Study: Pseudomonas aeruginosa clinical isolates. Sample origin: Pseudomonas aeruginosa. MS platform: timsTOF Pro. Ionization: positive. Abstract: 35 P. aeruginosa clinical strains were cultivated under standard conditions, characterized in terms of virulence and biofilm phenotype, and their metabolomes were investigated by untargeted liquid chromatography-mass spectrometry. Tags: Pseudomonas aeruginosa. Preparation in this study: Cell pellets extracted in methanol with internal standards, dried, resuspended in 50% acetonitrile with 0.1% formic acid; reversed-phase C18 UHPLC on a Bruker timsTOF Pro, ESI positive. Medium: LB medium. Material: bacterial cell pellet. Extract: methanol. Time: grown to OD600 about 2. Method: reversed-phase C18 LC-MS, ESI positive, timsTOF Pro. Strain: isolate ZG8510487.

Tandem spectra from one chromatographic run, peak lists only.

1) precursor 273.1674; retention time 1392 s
strong (>30%): 273.1671
medium (5-30%): 135.0005 146.0563 159.0679 172.0755 175.0616
weak (<5%): 91.0540 120.0442 132.9896 172.9254 190.1118 198.1333 229.1192

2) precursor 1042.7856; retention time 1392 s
strong (>30%): 90.9762 158.9639 226.9515
medium (5-30%): 80.9452 156.9534 162.0496 360.9166 362.9292 430.9123 498.9051 566.8890 634.8715 702.8634 770.8416
weak (<5%): 91.9777 101.1220 159.1012 222.0492 227.9532 242.9277 243.9381 294.9346

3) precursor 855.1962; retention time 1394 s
strong (>30%): 855.1971
medium (5-30%): 90.9770 158.9653 174.1299 176.0661 226.9509 242.9264 265.9643 283.0474
weak (<5%): 73.0460 106.0680 106.9497 213.0156 216.9209 266.0298 279.9916 313.0291 357.0796 378.9019 430.9286 502.4407 853.4429

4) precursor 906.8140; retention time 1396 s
strong (>30%): 90.9769 226.9519 362.9273 430.9127
medium (5-30%): 59.0481 156.9532 158.9648 174.1273 224.9407 294.9413 498.9060 566.8879
weak (<5%): 107.9644 239.1620 290.9296 496.8910

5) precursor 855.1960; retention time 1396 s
strong (>30%): 90.9766 855.1973
medium (5-30%): 57.0690 58.0715 73.0501 106.9520 158.9648 173.1198 174.1264 198.9554 226.9527 268.9930 296.2381 307.1245 312.0464 362.9238 378.8989 430.9086 495.3743 717.5870 838.6660 853.5709

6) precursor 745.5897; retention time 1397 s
strong (>30%): 745.5904
medium (5-30%): 90.9773 226.9497 430.9130
weak (<5%): 71.0503 101.0685 132.9868 158.9636 174.1278 174.9410 178.0284 195.0034 200.9593 265.1798 270.2207 270.9798 337.9331 362.1447 422.3769 577.5592 743.5266 743.7130

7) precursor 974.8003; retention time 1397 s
strong (>30%): 90.9768 158.9636 226.9523
medium (5-30%): 140.0678 156.9544 360.9169 362.9264 430.9150 498.8993 634.8714 972.7849
weak (<5%): 224.9383 929.8481

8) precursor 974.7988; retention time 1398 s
strong (>30%): 90.9767 158.9646 226.9513 430.9146
medium (5-30%): 156.9550 294.9396 362.9277 498.8998

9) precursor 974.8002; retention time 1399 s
strong (>30%): 90.9768 226.9514 430.9142
medium (5-30%): 101.0713 156.9541 158.9641 362.9248 498.9035 566.8873
weak (<5%): 294.9366 363.9308 436.8575

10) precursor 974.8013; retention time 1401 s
strong (>30%): 226.9513
medium (5-30%): 158.9648 227.9539 362.9261 430.9166 498.8937 566.8881 634.8771 702.8611 770.8443
weak (<5%): 101.0699 636.8900 838.8243 906.8030

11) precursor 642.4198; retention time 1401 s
strong (>30%): 642.4218
medium (5-30%): 176.0656
weak (<5%): 73.0646 90.9767 98.0986 120.0024 121.0139 128.1201 131.0867 135.0808 158.9699 165.0135 167.1063 172.9281 189.0489 234.8934 242.1941 242.9233 314.2443 438.1888 574.4666 640.6736

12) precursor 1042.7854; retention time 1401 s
strong (>30%): 90.9770 158.9636 226.9515 362.9261 430.9142
medium (5-30%): 129.0891 156.9534 157.9584 163.0560 174.0469 205.0650 224.9418 227.9557 361.1633 380.1021 428.8999 498.9016 499.9041 566.8862 567.8946 634.8734 703.8630

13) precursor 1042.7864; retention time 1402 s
strong (>30%): 226.9521 362.9273 770.8461
medium (5-30%): 90.9772 158.9622 227.9538 292.9322 294.9379 298.0207 430.9108 477.2883 498.8994 566.8876 634.8772 702.8597 771.8481 807.9502 837.8311 838.8304 839.8288 906.8149 907.8140

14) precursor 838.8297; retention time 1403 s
strong (>30%): 90.9767 158.9642 226.9517
medium (5-30%): 294.9386 362.9268 430.9154
weak (<5%): 91.9815 156.9541 363.9306

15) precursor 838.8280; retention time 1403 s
strong (>30%): 90.9769 226.9515 362.9265 430.9126
medium (5-30%): 156.9559 158.9642 292.9264 294.9401 498.9016
weak (<5%): 162.0140 174.1297 228.9536

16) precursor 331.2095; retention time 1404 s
strong (>30%): 331.2106
medium (5-30%): 123.0432 144.0837 157.0874 158.0972 159.0988 171.1035 172.1081 184.9847 193.1605 200.1178 261.1556 272.1304 285.1416 287.1546 299.1527 300.1603 301.1761
weak (<5%): 157.0008

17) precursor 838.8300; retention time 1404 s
strong (>30%): 90.9768 226.9513 362.9259
medium (5-30%): 156.9548 158.9636 227.9566 294.9380 430.9133 498.8997 634.8766
weak (<5%): 431.9139 836.8028

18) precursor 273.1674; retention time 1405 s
strong (>30%): 273.1676
medium (5-30%): 120.0440 121.9725 131.0480 145.0826 159.0670 173.0783
weak (<5%): 159.0337

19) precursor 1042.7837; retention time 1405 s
strong (>30%): 90.9770 158.9650 226.9510 430.9150
medium (5-30%): 71.0836 120.9861 129.9873 156.9545 162.0490 232.0903 362.9268 496.8890 498.9002 566.8886 634.8760 702.8535
weak (<5%): 227.0223 431.9141 499.9014

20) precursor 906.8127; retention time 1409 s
strong (>30%): 90.9766 226.9521 430.9143
medium (5-30%): 158.9649 362.9279 428.9043
weak (<5%): 156.9535 431.9146

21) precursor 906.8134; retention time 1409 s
strong (>30%): 226.9524
medium (5-30%): 90.9765 158.9629 294.9418 362.9280 430.9119 498.8990 566.8887 634.8741 702.8608 770.8530
weak (<5%): 232.0932

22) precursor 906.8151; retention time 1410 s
strong (>30%): 90.9768 226.9509 362.9263 430.9158
medium (5-30%): 156.9543 158.9647 174.1268 216.9199 227.9530 294.9362 498.9035 566.8840
weak (<5%): 62.9806 106.9510 159.9670 176.0654

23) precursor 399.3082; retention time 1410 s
strong (>30%): 399.3081
medium (5-30%): 81.0178 94.0257 95.0357 150.0894 162.0675 177.9385 194.1168 199.1388 205.0832 208.1352 210.1106 216.1706 354.1679
weak (<5%): 81.0676 90.9767 137.0205 246.0920

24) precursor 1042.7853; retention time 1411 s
strong (>30%): 90.9762 158.9646 226.9519 430.9134
medium (5-30%): 156.9541 362.9304 498.9002 566.8857 634.8743 702.8606 770.8432
weak (<5%): 194.1158 258.1532 838.8267

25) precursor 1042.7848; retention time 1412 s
strong (>30%): 90.9767 158.9639 498.8991
medium (5-30%): 91.9801 92.9812 132.9877 156.9546 171.0430 174.9369 177.0531 226.9520 294.9402 362.9240 430.9154 499.9062 501.0258 566.8866 702.8697
weak (<5%): 80.9467 148.0349 253.1163 634.8777

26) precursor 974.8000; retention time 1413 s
strong (>30%): 90.9767 158.9635 226.9515 362.9260 430.9147
medium (5-30%): 162.0140 210.1225 244.9211 294.9417 305.1028 491.8991 498.9023 499.9064 566.8647 566.8897
weak (<5%): 156.9590 162.0499 175.1277 245.1126 345.1887 428.9053 531.0847

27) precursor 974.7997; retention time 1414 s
strong (>30%): 90.9765 226.9504
medium (5-30%): 156.9526 158.9637 294.9427 362.9274 430.9142 498.9005
weak (<5%): 132.9874 205.0120 458.4284 566.8834 972.7174

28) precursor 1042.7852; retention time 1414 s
strong (>30%): 90.9773 158.9638 226.9525 362.9267 430.9134 498.9017
medium (5-30%): 91.9787 159.9688 176.0638 227.9564 237.9733 259.1083 294.9344 334.9329 363.9253 431.9139 500.9020 566.8857 634.8691 636.8752 702.8605 908.7033

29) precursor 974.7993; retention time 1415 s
strong (>30%): 90.9766 158.9640 226.9527 430.9138
medium (5-30%): 156.9531 294.9413 362.9275 498.8997 566.8885
weak (<5%): 208.1105

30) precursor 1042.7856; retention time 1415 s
strong (>30%): 90.9770 158.9633 226.9515 362.9250 430.9153
medium (5-30%): 59.0489 85.0993 224.9411 244.1169 294.9395 332.9901 353.2635 363.1546 363.9273 496.8879 498.9004 515.9969 566.8832 632.8575 634.8694 702.8582 808.4969

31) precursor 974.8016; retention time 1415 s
strong (>30%): 90.9769 158.9640 226.9520 362.9261
medium (5-30%): 91.9802 103.0121 106.9509 161.0197 363.9317 430.9120 498.9009 566.8868 634.8808 972.7261
weak (<5%): 132.9870 156.9544 172.1125 232.0922 303.0932

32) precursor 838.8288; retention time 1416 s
strong (>30%): 90.9765 226.9513 362.9276
medium (5-30%): 156.9534 158.9644 294.9376 430.9146
weak (<5%): 431.9167

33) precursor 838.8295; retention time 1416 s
strong (>30%): 90.9767 226.9521
medium (5-30%): 158.9640 294.9371 362.9276 430.9161 498.9005 836.7867
weak (<5%): 194.1136 566.8867 836.5703

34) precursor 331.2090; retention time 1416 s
strong (>30%): 331.2111
medium (5-30%): 55.0534 90.9778 98.9856 158.0965 171.1028 186.1234 195.1149 198.1280 231.1048 286.1518 287.1489 299.1530 300.1568 301.1709
weak (<5%): 126.0623 238.0695 315.1476 315.1790

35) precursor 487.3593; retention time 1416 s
strong (>30%): 487.3615
medium (5-30%): 80.9477 81.0173 90.9770 94.0267 95.0341 108.0406 108.0854 156.1379 158.9669 165.1146 171.9812 194.1154 216.9292 217.0008 222.1259 226.9557 284.9092 445.3694
weak (<5%): 59.0596 145.9617 159.1011

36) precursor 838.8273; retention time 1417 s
strong (>30%): 90.9769 158.9639 226.9516 362.9261
medium (5-30%): 227.9576 292.9269 294.9393 430.9163 498.9008 566.8825

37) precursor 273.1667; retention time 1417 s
strong (>30%): 273.1681
medium (5-30%): 80.9464 115.0536 135.9586 137.0969 144.9823 157.0768 159.1229 160.0700 172.0814 176.1437 227.0243 229.0839 231.1353
weak (<5%): 154.0647

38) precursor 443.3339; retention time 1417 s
strong (>30%): 443.3342
medium (5-30%): 145.0824 156.1373 172.1127 173.0188 440.3272 441.2941 441.3764
weak (<5%): 59.0607 119.0859 146.0945 161.1236 221.1318 255.0623 328.3037

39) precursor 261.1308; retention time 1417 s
strong (>30%): 261.1299
medium (5-30%): 147.0695 175.0636 175.1051 221.1018 245.1120

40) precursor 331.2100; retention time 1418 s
strong (>30%): 331.2113
medium (5-30%): 57.0701 90.9777 134.0953 142.0683 154.0768 157.0871 158.0968 171.1043 172.1141 182.1015 185.1128 192.0813 194.1152 196.9781 258.1265 259.1315 273.1090 284.2560 296.3293 301.1690 315.1807

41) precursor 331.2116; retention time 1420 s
strong (>30%): 331.2116
medium (5-30%): 76.0756 95.0861 97.1000 104.9927 109.1049 143.0714 154.0683 158.0978 170.0998 172.1089 174.1355 184.1101 191.0860 194.1157 208.1109 237.1503 259.1304 263.0765 270.1155 300.1599 301.1671

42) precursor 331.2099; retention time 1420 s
strong (>30%): 331.2131
medium (5-30%): 85.9963 98.9845 128.0618 132.0809 134.0987 143.0763 144.0823 156.0946 158.0981 167.0737 171.1046 184.1097 189.0809 201.1236 258.1277 261.1276 274.1457 301.1769 303.1817 315.1868 316.2116

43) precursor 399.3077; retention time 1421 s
strong (>30%): 165.1123 399.3072
medium (5-30%): 81.0180 94.0263 95.0326 101.0733 122.0597 123.0671 137.0399 151.0945 156.9532 175.0325 182.0910 192.1012 194.1149 198.1272 264.0882
weak (<5%): 90.9789 129.0732 180.0961 210.0846 244.1171

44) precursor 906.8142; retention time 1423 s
strong (>30%): 90.9764 158.9638 226.9529 362.9267
medium (5-30%): 156.9556 430.9129 498.8994
weak (<5%): 294.9436

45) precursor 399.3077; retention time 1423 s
strong (>30%): 399.3079
medium (5-30%): 57.0691 62.9806 81.0194 94.0253 150.0883 158.9682 165.1155 174.1358 186.1214 194.1174 200.1449 236.1268 313.1708 314.1615 329.2115 333.1702
weak (<5%): 95.0320 136.0752 157.0885 172.0368 337.1822

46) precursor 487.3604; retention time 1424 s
strong (>30%): 487.3614
medium (5-30%): 60.0431 80.9466 81.0175 90.9760 158.9646 165.1112 194.1128 194.1289 210.1101 223.1314 224.9390 226.9503 271.0899 277.1830
weak (<5%): 95.0337 112.9602 145.9612 166.1153 249.1449 253.0987 447.3419

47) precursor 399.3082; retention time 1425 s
strong (>30%): 399.3087
medium (5-30%): 69.0439 81.0184 90.9787 140.0419 150.0916 156.9571 162.0936 165.1117 221.9698 229.1788 284.1446
weak (<5%): 129.9899 166.1237 194.1138 225.1479 271.1228 339.1874 383.2039

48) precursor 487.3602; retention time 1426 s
strong (>30%): 487.3595
medium (5-30%): 80.9469 81.0183 101.0700 158.9654 165.1123 194.1141 216.9193 217.0055
weak (<5%): 90.9763 145.9595 185.1193 186.0379 219.0809 221.1200 225.1512 226.9531 284.9866 305.1602 306.2401 353.7023 414.2070

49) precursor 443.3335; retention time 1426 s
strong (>30%): 443.3335
medium (5-30%): 70.0669 83.0855 163.1109 166.1132 172.0288 200.0980 245.1222 309.1367 316.2060 384.3641 413.2760
weak (<5%): 441.2942

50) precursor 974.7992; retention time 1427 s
strong (>30%): 90.9769 158.9638 226.9515 362.9251 430.9182
medium (5-30%): 162.0507 224.9388 387.1879 431.9250 498.9026 566.8917 634.8751 702.8611
weak (<5%): 227.9590 246.9947 294.9291 295.9415 393.1685 401.2069 496.8926 719.0325 969.6330

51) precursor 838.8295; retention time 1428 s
strong (>30%): 90.9767 226.9516
medium (5-30%): 158.9652 294.9369 362.9256 430.9168
weak (<5%): 174.1288 498.9013

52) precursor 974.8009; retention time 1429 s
strong (>30%): 90.9768 158.9640 226.9519 430.9138
medium (5-30%): 156.9559 198.1280 294.9405 362.9245 431.9183 498.9032 566.8894 634.8804
weak (<5%): 175.0341 175.1047 179.0015 290.0668 309.1342 318.2517 319.1162 364.0034 555.3264 835.0796

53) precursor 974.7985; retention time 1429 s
strong (>30%): 90.9768 158.9640 226.9519
medium (5-30%): 156.9567 294.9417 362.9266 430.9120 431.9190 498.9026
weak (<5%): 265.9618 292.9293 364.9314 544.3484

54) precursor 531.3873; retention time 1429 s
strong (>30%): 531.3862
medium (5-30%): 90.9756 158.9612 226.9503 346.2541
weak (<5%): 132.9869 133.0995 156.0792 184.1144 190.0300 195.0958 222.1266 227.1577 235.1365 255.1002 262.1594 379.3093 414.2426 418.3411 473.4145 486.4053 529.2960

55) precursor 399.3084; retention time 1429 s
strong (>30%): 399.3081
medium (5-30%): 81.0179 85.0989 94.0249 95.0106 101.0728 109.0484 174.1293 291.2711 339.1478 346.2840 353.1637 359.2341
weak (<5%): 69.0451 122.0573 156.0922 168.0802 184.1266 210.1102 217.1020 226.9498 357.1170

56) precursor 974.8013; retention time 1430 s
strong (>30%): 90.9765 158.9652 226.9516 362.9292 430.9124
medium (5-30%): 59.0489 83.0867 156.9534 180.9828 227.9560 294.9437 431.9150 496.8894 498.8982 566.9026 635.8742 972.2048
weak (<5%): 428.9027 429.9078 430.9379 642.5024 972.7124

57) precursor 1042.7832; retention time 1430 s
strong (>30%): 90.9765 158.9643 226.9521 362.9240 430.9124 566.8878
medium (5-30%): 106.9493 132.1027 156.9547 159.9681 162.0524 176.0672 177.0685 180.9631 203.0372 261.1098 294.9430 431.9160 498.9027 501.9852 566.9097 634.8726

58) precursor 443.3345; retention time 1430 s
strong (>30%): 443.3341
medium (5-30%): 95.0874 170.0526
weak (<5%): 114.0905 123.0087 134.0594 135.1024 172.9272 216.9220 230.1883 315.1670 346.2467 355.1067 356.1122 372.3572 412.7519 428.3307 441.3139

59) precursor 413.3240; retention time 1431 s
strong (>30%): 413.3230
medium (5-30%): 59.0608 69.0686 106.0655 109.1012 116.0522 140.0657 182.0995 189.0158 194.1264 201.0618 208.1082 217.0904 219.0257 226.0806 277.1792 279.0845 355.3250 371.2599 382.2543 411.3787

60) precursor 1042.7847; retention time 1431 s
strong (>30%): 90.9772 158.9638 226.9529
medium (5-30%): 156.9546 162.0497 227.9581 294.9382 362.9237 430.9141 498.9000 566.8866 634.8765
weak (<5%): 174.1256 184.9872 225.9417 232.8974 265.0247 354.2129 567.9714 702.8544 838.8310 974.7944

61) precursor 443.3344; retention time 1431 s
strong (>30%): 443.3337
medium (5-30%): 59.0633 85.0277 134.0967 173.1049 200.1120 246.1264
weak (<5%): 59.0468 101.0428 107.0874 135.1062 160.1121 168.0842 196.9782 336.1581 360.2756 400.3911 441.4449

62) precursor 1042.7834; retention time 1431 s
strong (>30%): 90.9767 158.9635 226.9515 362.9273 430.9129
medium (5-30%): 498.8998 566.8876 634.8856 702.8527 770.8494
weak (<5%): 71.0836 157.9581 169.0794 224.9424 362.2234 364.9316 496.8998 567.8893

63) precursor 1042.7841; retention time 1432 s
strong (>30%): 90.9768 158.9643 226.9500 362.9269 430.9160
medium (5-30%): 156.9539 162.0482 176.0625 189.0098 230.0388 314.9917 320.2519 329.1333 362.9491 432.1861 448.2973 498.9018 499.9073 514.9708 566.8851 634.8660 702.8588
